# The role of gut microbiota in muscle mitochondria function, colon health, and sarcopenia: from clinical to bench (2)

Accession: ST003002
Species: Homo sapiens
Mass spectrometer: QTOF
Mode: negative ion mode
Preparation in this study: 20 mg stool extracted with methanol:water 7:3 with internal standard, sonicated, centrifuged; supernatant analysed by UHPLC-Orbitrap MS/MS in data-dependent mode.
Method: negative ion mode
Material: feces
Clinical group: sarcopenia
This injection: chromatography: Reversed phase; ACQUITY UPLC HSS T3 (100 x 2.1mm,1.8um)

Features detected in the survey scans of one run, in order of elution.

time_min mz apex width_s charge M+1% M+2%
4.07 218.045 7.7e2 3 - - -
4.07 132.046 7.5e2 4 - - -
4.07 324.015 7.0e2 3 - - -
4.07 234.041 6.5e2 3 - - -
4.07 365.114 5.7e2 2 - - -
4.07 439.113 5.5e2 3 - - -
4.07 382.899 4.9e2 3 - - -
4.07 256.038 4.7e2 3 - - -
4.07 375.097 4.5e2 3 - - -
4.07 377.112 4.4e2 2 - - -
4.07 380.902 4.3e2 2 - - -
4.07 146.027 3.9e2 2 - - -
4.07 435.083 3.1e2 2 - - -
4.08 407.123 9.5e2 3 - - -
4.08 186.055 9.2e2 4 - - -
4.08 191.046 9.1e2 5 - - -
4.08 142.066 8.7e2 3 - - -
4.08 289.044 8.5e2 3 - - -
4.08 363.098 8.4e2 3 - - -
4.08 437.098 8.2e2 3 - - -
4.08 409.139 6.8e2 2 - - -
4.08 286.069 6.5e2 3 - - -
4.08 347.104 6.2e2 3 - - -
4.08 129.055 5.2e2 5 - - -
4.08 160.040 5.1e2 3 - - -
4.08 328.041 5.0e2 4 - - -
4.08 131.038 3.8e2 3 - - -
4.08 346.971 3.5e2 2 - - -
4.08 453.093 2.8e2 2 - - -
4.09 262.025 4.7e2 3 - - -
4.10 269.082 5.5e2 3 - - -
4.10 172.040 5.3e2 5 - - -
4.10 507.161 4.5e2 4 - - -
4.10 514.891 3.2e2 4 - - -
4.11 187.098 5.1e2 22 - - -
4.11 285.171 4.1e2 2 - - -
4.11 217.865 3.0e2 5 - - -
4.12 103.920 4.8e2 30 - - -
4.12 199.097 3.7e2 4 - - -
4.13 371.137 4.2e2 4 - - -
4.13 373.139 4.0e2 2 - - -
4.13 256.821 3.8e2 3 - - -
4.14 319.128 6.3e2 3 - - -
4.14 245.896 3.3e2 4 - - -
4.15 259.145 8.3e2 4 - - -
4.15 387.107 7.7e2 3 - - -
4.15 303.134 6.4e2 4 - - -
4.15 189.957 5.7e2 56 - - -
4.15 227.128 3.4e2 9 - - -
4.15 184.881 3.0e2 8 - - -
4.15 99.926 2.6e2 2 - - -
4.15 327.087 3.8e2 2 - - -
4.16 289.165 7.1e2 2 - - -
4.16 165.913 4.1e2 17 - - -
4.16 168.887 3.4e2 18 - - -
4.17 367.211 4.0e2 2 - - -
4.17 194.956 3.4e2 13 - - -
4.17 983.990 3.0e2 10 - - -
4.17 258.819 2.9e2 6 - - -
4.18 170.884 4.5e2 43 - - -
4.19 237.040 4.0e2 2 - - -
4.19 255.123 3.8e2 4 - - -
4.19 333.138 3.6e2 4 - - -
4.19 981.016 3.3e2 22 - - -
4.19 235.025 3.2e2 2 - - -
4.19 189.858 3.2e2 8 - - -
4.20 257.139 7.9e2 4 - - -
4.20 392.172 6.0e2 2 - - -
4.20 201.889 5.7e2 36 - - -
4.20 305.152 2.6e2 2 - - -
4.20 335.155 5.0e2 3 - - -
4.20 254.949 3.4e2 7 - - -
4.20 253.828 3.2e2 4 - - -
4.21 231.124 5.3e2 4 - - -
4.21 245.139 4.2e2 4 - - -
4.21 203.886 3.9e2 8 - - -
4.21 245.895 3.4e2 4 - - -
4.22 311.186 8.3e2 4 - - -
4.22 505.206 6.9e2 3 - - -
4.23 287.143 5.9e2 4 - - -
4.23 198.808 3.1e2 5 - - -
4.25 583.241 7.0e2 3 - - -
4.25 122.894 4.8e2 38 - - -
4.25 187.861 4.3e2 27 - - -
4.25 387.108 4.0e2 3 - - -
4.25 199.097 3.9e2 12 - - -
4.25 329.102 3.0e2 3 - - -
4.25 369.191 9.8e2 3 - - -
4.25 521.251 8.9e2 2 - - -
4.26 217.851 4.3e2 43 - - -
4.26 1036.991 3.1e2 23 - - -
4.26 363.940 3.1e2 5 - - -
4.27 245.082 9.9e2 3 - - -
4.27 307.166 8.8e2 5 - - -
4.27 262.025 6.3e2 3 - - -
4.27 263.899 5.8e2 2 - - -
4.27 261.902 4.6e2 3 - - -
4.27 99.082 2.9e2 4 - - -
4.28 313.950 5.9e2 3 - - -
4.28 243.066 5.5e2 2 - - -
4.28 166.041 5.0e2 2 - - -
4.28 267.160 4.2e2 3 - - -
4.28 633.290 3.9e2 5 - - -
4.29 149.009 7.0e2 3 - - -
4.30 317.139 7.9e2 3 - - -
4.30 440.173 5.6e2 3 - - -
4.30 145.862 2.4e2 4 - - -
4.31 325.164 4.3e2 2 - - -
4.32 635.305 9.4e2 3 1 33 -
4.33 164.066 1.0e3 3 - - -
4.33 356.098 6.0e2 2 - - -
4.34 120.076 5.6e2 3 - - -
4.34 119.037 3.9e2 3 - - -
4.35 246.076 5.1e2 3 - - -
4.35 319.129 3.2e2 3 - - -
4.35 254.948 3.1e2 6 - - -
4.36 359.089 1.2e3 3 - - -
4.36 485.951 1.1e3 2 - - -
4.36 221.045 9.4e2 3 - - -
4.36 339.106 9.3e2 3 - - -
4.36 307.165 8.5e2 3 - - -
4.36 361.088 4.7e2 3 - - -
4.36 248.020 4.2e2 2 - - -
4.36 514.891 3.2e2 3 - - -
4.37 447.977 9.3e2 3 - - -
4.37 421.080 7.4e2 3 - - -
4.37 449.974 6.4e2 3 - - -
4.37 443.062 4.4e2 2 - - -
4.37 279.123 4.2e2 4 - - -
4.37 201.025 3.5e2 23 - - -
4.38 450.016 4.9e2 2 - - -
4.38 363.941 2.9e2 6 - - -
4.39 265.108 8.1e2 2 - - -
4.39 259.145 7.7e2 3 - - -
4.39 303.135 6.4e2 4 - - -
4.40 424.123 4.9e2 2 - - -
4.40 198.808 2.5e2 5 - - -
4.40 439.830 9.4e2 3 - - -
4.40 90.035 3.6e2 2 - - -
4.40 231.052 3.4e2 7 - - -
4.40 273.170 3.2e2 3 - - -
4.41 248.979 1.0e3 3 - - -
4.41 323.975 1.0e3 3 - - -
4.41 441.828 9.0e2 3 - - -
4.41 232.984 6.1e2 2 - - -
4.41 311.962 6.1e2 3 - - -
4.41 277.969 5.9e2 3 - - -
4.41 349.935 4.5e2 2 - - -
4.41 343.212 3.9e2 13 - - -
4.41 443.826 3.4e2 2 - - -
4.41 292.962 3.0e2 2 - - -
4.42 125.097 1.1e3 3 - - -
4.42 209.080 5.2e2 3 - - -
4.42 347.939 5.2e2 2 - - -
4.42 341.985 4.6e2 2 - - -
4.43 173.082 5.2e2 2 - - -
4.44 481.279 5.4e2 2 - - -
4.44 566.186 8.5e2 3 - - -
4.44 287.056 6.8e2 5 - - -
4.44 289.071 6.5e2 3 - - -
4.44 136.077 5.8e2 3 - - -
4.44 459.201 4.9e2 2 - - -
4.44 414.187 3.6e2 5 - - -
4.45 373.153 7.6e2 3 - - -
4.45 257.166 3.8e2 3 - - -
4.46 558.254 6.0e2 3 - - -
4.46 315.086 4.9e2 5 - - -
4.47 351.191 8.6e2 6 - - -
4.47 184.878 3.3e2 8 - - -
4.48 165.913 3.5e2 7 - - -
4.48 143.991 2.9e2 3 - - -
4.49 220.115 8.3e2 3 - - -
4.49 392.098 6.7e2 3 - - -
4.49 166.865 5.4e2 36 - - -
4.49 256.822 4.7e2 30 - - -
4.49 146.058 4.5e2 3 - - -
4.49 113.989 3.0e2 14 - - -
4.49 280.123 6.7e2 3 - - -
4.49 193.816 5.9e2 134 - - -
4.49 447.203 4.5e2 2 - - -
4.49 77.040 4.1e2 2 - - -
4.49 243.124 3.5e2 6 - - -
4.50 514.892 3.7e2 23 - - -
4.50 363.942 3.0e2 3 - - -
4.50 200.905 2.5e2 4 - - -
4.51 144.045 6.5e2 3 - - -
4.51 609.328 4.0e2 2 - - -
4.52 245.896 4.5e2 13 - - -
4.52 253.827 3.2e2 23 - - -
4.53 375.144 8.2e2 2 - - -
4.53 312.144 6.2e2 5 - - -
4.53 445.189 4.0e2 7 - - -
4.53 168.888 3.2e2 9 - - -
4.53 210.950 3.0e2 11 - - -
4.53 254.948 3.0e2 10 - - -
4.53 199.097 2.9e2 6 - - -
4.53 97.961 2.9e2 3 - - -
4.54 467.263 8.0e2 2 - - -
4.54 530.251 3.4e2 2 - - -
4.54 198.907 5.4e2 15 - - -
4.55 103.920 3.6e2 13 - - -
4.56 213.150 4.8e2 2 - - -
4.56 119.947 4.4e2 98 - - -
4.57 345.133 6.1e2 2 - - -
4.58 314.139 9.1e2 3 - - -
4.58 285.964 5.9e2 15 - - -
4.58 377.134 5.3e2 2 - - -
4.58 181.839 2.9e2 3 - - -
4.59 197.903 5.3e2 37 - - -
4.59 201.113 4.1e2 12 - - -
4.59 268.953 3.4e2 11 - - -
4.59 194.956 3.1e2 13 - - -
4.59 1036.991 3.0e2 12 - - -
4.59 255.114 9.4e2 3 - - -
4.59 283.967 6.3e2 17 - - -
4.59 315.135 4.8e2 4 - - -
4.59 213.113 4.8e2 76 - - -
4.59 241.106 3.8e2 8 - - -
4.59 321.181 3.7e2 3 - - -
4.60 271.191 8.5e2 3 - - -
4.61 380.146 1.1e3 2 - - -
4.62 353.126 8.9e2 2 - - -
4.62 257.166 3.4e2 6 - - -
4.62 165.913 3.0e2 4 - - -
4.63 592.297 5.7e2 2 - - -
4.64 245.139 8.6e2 4 - - -
4.64 445.189 7.9e2 3 - - -
4.64 197.083 4.1e2 2 - - -
4.64 199.763 3.2e2 2 - - -
4.64 201.834 9.8e2 37 - - -
4.64 258.819 4.3e2 28 - - -
4.64 367.129 4.2e2 3 - - -
4.64 173.013 4.1e2 13 - - -
4.64 211.946 3.3e2 5 - - -
4.65 243.898 7.1e2 17 - - -
4.65 203.832 6.3e2 39 - - -
4.65 365.114 6.0e2 2 - - -
4.66 223.842 8.3e2 37 - - -
4.66 331.129 4.3e2 2 - - -
4.68 220.846 5.5e2 36 - - -
4.68 203.886 3.1e2 6 - - -
4.68 622.330 2.9e2 13 - - -
4.69 113.989 4.3e2 7 - - -
4.69 491.227 4.3e2 2 - - -
4.69 268.953 3.4e2 4 - - -
4.70 649.272 4.8e2 6 - - -
4.71 676.293 7.6e2 7 - - -
4.71 711.265 6.6e2 6 - - -
4.71 693.260 3.8e2 4 - - -
4.72 547.327 1.1e3 6 1 33 -
4.72 689.349 7.4e2 3 - - -
4.72 283.118 7.2e2 5 - - -
4.72 517.169 6.9e2 4 - - -
4.72 754.291 6.7e2 2 - - -
4.72 613.298 5.4e2 6 - - -
4.73 678.308 6.6e2 5 - - -
4.73 625.322 5.6e2 6 - - -
4.73 545.312 5.3e2 5 - - -
4.74 687.269 1.1e3 6 1 35 -
4.74 549.342 9.8e2 4 1 42 -
4.74 625.278 7.6e2 6 1 36 -
4.74 694.274 4.3e2 5 - - -
4.74 627.334 4.1e2 5 - - -
4.74 439.160 4.0e2 6 - - -
4.74 319.129 3.0e2 2 - - -
4.74 690.244 2.8e2 2 - - -
4.74 651.286 4.1e2 4 - - -
4.74 677.295 3.5e2 6 - - -
4.74 607.311 3.5e2 4 - - -
4.74 323.962 3.3e2 2 - - -
4.75 692.259 5.4e2 5 - - -
4.75 333.145 4.9e2 3 - - -
4.75 674.277 4.4e2 5 - - -
4.75 134.894 3.5e2 7 - - -
4.75 679.311 2.9e2 3 - - -
4.76 713.279 5.3e2 7 - - -
4.76 615.314 4.8e2 6 - - -
4.76 619.311 4.4e2 8 - - -
4.76 686.337 3.2e2 5 - - -
4.79 187.860 3.5e2 2 - - -
4.80 417.157 5.7e2 4 - - -
4.80 357.139 4.1e2 2 - - -
4.80 981.015 3.4e2 5 - - -
4.81 355.142 9.5e2 3 - - -
4.81 495.258 9.1e2 3 - - -
4.81 259.182 8.3e2 3 - - -
4.81 417.133 7.5e2 3 - - -
4.81 911.487 3.8e2 5 - - -
4.81 268.953 3.5e2 8 - - -
4.82 255.114 7.4e2 2 - - -
4.82 115.077 6.1e2 34 - - -
4.82 536.205 3.3e2 2 - - -
4.83 621.327 9.5e2 15 - - -
4.84 317.196 6.6e2 3 - - -
4.84 500.239 5.7e2 4 - - -
4.84 201.889 5.9e2 12 - - -
4.84 345.227 3.6e2 2 - - -
4.85 407.279 6.5e2 2 - - -
4.85 387.183 6.5e2 4 - - -
4.85 165.913 3.1e2 6 - - -
4.86 113.097 6.9e2 33 - - -
4.86 661.285 4.6e2 2 - - -
4.86 445.188 4.3e2 2 - - -
4.86 258.819 3.8e2 18 - - -
4.86 127.871 3.5e2 10 - - -
4.87 166.866 4.9e2 16 - - -
4.87 203.886 2.9e2 6 - - -
4.88 376.103 1.1e3 4 - - -
4.88 229.087 4.8e2 2 - - -
4.88 349.084 4.7e2 2 - - -
4.88 256.822 4.7e2 17 - - -
4.89 313.108 8.1e2 3 - - -
4.89 245.895 3.7e2 8 - - -
4.89 257.166 8.5e2 3 - - -
4.89 401.184 6.9e2 6 - - -
4.89 289.192 6.1e2 7 - - -
4.89 333.181 5.7e2 6 - - -
4.89 571.213 3.5e2 2 - - -
4.89 612.229 3.4e2 2 - - -
4.89 143.991 2.9e2 4 - - -
4.90 428.203 5.2e2 5 - - -
4.90 194.956 4.2e2 14 - - -
4.90 201.025 3.9e2 25 - - -
4.90 265.144 3.6e2 2 - - -
4.91 491.226 3.8e2 5 - - -
4.91 981.017 3.2e2 6 - - -
4.91 173.013 3.2e2 14 - - -
4.92 349.176 9.3e2 5 - - -
4.92 463.268 6.5e2 5 - - -
4.92 122.894 3.2e2 6 - - -
4.93 337.121 6.7e2 3 - - -
4.93 331.166 6.3e2 3 - - -
4.93 220.846 6.3e2 17 - - -
4.93 139.112 5.8e2 5 - - -
4.93 399.168 5.8e2 2 - - -
4.93 254.949 3.1e2 11 - - -
4.94 255.150 9.0e2 3 - - -
4.94 287.176 7.0e2 2 - - -
4.94 179.841 4.9e2 16 - - -
4.94 426.187 4.5e2 2 - - -
4.94 247.155 3.4e2 20 - - -
4.94 187.134 3.3e2 3 - - -
4.94 170.885 4.2e2 13 - - -
4.94 211.946 3.1e2 3 - - -
4.95 158.847 4.9e2 81 - - -
4.95 564.240 3.6e2 2 - - -
4.95 213.112 2.9e2 4 - - -
4.95 599.213 2.8e2 2 - - -
4.96 159.103 9.0e2 3 - - -
4.96 528.280 8.3e2 2 - - -
4.96 253.050 3.3e2 3 - - -
4.96 407.279 2.6e2 2 - - -
4.97 577.231 9.7e2 3 - - -
4.97 117.929 2.8e2 6 - - -
4.99 579.247 1.0e3 3 - - -
4.99 327.181 7.8e2 3 - - -
4.99 503.261 3.9e2 4 - - -
4.99 318.060 3.1e2 3 - - -
4.99 198.907 5.5e2 16 - - -
4.99 413.200 4.5e2 3 - - -
5.00 223.097 8.8e2 3 - - -
5.00 113.989 4.7e2 22 - - -
5.00 413.163 4.4e2 8 - - -
5.00 241.144 3.8e2 6 - - -
5.01 177.845 5.7e2 15 - - -
5.01 255.066 5.4e2 3 - - -
5.01 217.850 4.5e2 17 - - -
5.01 245.895 3.3e2 3 - - -
5.01 119.037 2.5e2 4 - - -
5.02 127.871 3.2e2 3 - - -
5.03 225.927 1.1e3 15 - - -
5.03 243.898 7.6e2 17 - - -
5.03 467.299 4.4e2 2 - - -
5.04 263.129 6.9e2 3 - - -
5.04 363.943 3.0e2 9 - - -
5.05 553.189 5.0e2 3 - - -
5.06 305.103 8.5e2 4 - - -
5.06 537.221 8.0e2 3 - - -
5.06 615.179 4.1e2 3 - - -
5.07 579.189 9.1e2 3 - - -
5.07 643.200 3.3e2 3 - - -
5.09 173.085 2.9e2 3 - - -
5.10 273.170 4.3e2 6 - - -
5.10 385.169 4.0e2 4 - - -
5.11 469.279 8.3e2 3 - - -
5.12 505.205 4.4e2 2 - - -
5.13 143.865 1.0e3 58 - - -
5.13 223.841 9.2e2 86 - - -
5.13 390.057 5.0e2 3 - - -
5.13 317.149 3.9e2 6 - - -
5.14 304.077 1.1e3 3 - - -
5.14 461.253 8.9e2 3 - - -
5.14 194.956 4.2e2 4 - - -
5.14 201.889 4.1e2 9 - - -
5.14 427.100 3.7e2 3 - - -
5.15 601.309 5.6e2 4 - - -
5.15 628.328 4.9e2 3 - - -
5.15 374.088 4.3e2 2 - - -
5.16 565.326 6.1e2 9 - - -
5.16 349.084 5.9e2 4 - - -
